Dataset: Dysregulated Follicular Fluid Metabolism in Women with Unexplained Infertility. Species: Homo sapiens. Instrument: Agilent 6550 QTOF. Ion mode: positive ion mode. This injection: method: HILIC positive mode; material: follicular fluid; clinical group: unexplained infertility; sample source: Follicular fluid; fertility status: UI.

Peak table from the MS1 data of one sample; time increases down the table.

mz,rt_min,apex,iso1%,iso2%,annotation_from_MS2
874.7812,0.99,1.4e6,54,-,C55H100O6 [M+NH4]+
663.4503,0.99,1.2e6,44,9,
872.7659,0.99,1.1e6,56,-,
494.5634,0.99,6.5e5,33,-,
522.5943,0.99,5.1e5,38,-,
848.7654,0.99,4.5e5,51,-,
898.7805,0.99,3.4e5,55,-,
846.7502,0.99,3.3e5,55,-,
575.4997,0.99,2.5e5,-,-,
466.5319,0.99,2.4e5,-,-,
896.7650,0.99,2.3e5,59,-,
900.7949,0.99,2.1e5,48,-,
870.7494,0.99,1.6e5,55,-,
601.5147,0.99,1.3e5,-,-,
820.7335,0.99,9.4e4,46,-,
844.7335,0.99,8.7e4,50,-,
607.3870,0.99,8.7e4,39,-,
531.4040,0.99,8.0e4,-,-,
922.7788,0.99,6.4e4,55,-,
822.7474,0.99,6.1e4,45,-,
924.7935,0.99,5.1e4,-,-,
879.7345,0.99,4.5e4,-,-,
818.7171,0.99,4.3e4,-,-,
920.7632,0.99,3.8e4,61,-,
877.7204,0.99,3.5e4,-,-,
368.4222,0.99,3.4e4,26,-,
895.7090,0.99,2.9e4,-,-,
369.3485,0.99,2.8e4,-,-,
894.7455,0.99,2.5e4,-,-,
893.6925,0.99,2.4e4,-,-,
792.7006,0.99,2.0e4,-,-,
794.7157,0.99,1.8e4,42,-,
523.4674,0.99,1.7e4,-,-,
495.2618,0.99,9.0e3,-,-,
577.5150,1.03,1.8e5,-,-,
854.5780,1.03,8.5e4,40,-,
430.2410,1.03,6.0e4,-,-,
149.0220,1.03,5.6e4,-,-,
260.2351,1.03,5.1e4,-,-,
551.4988,1.03,4.9e4,-,-,
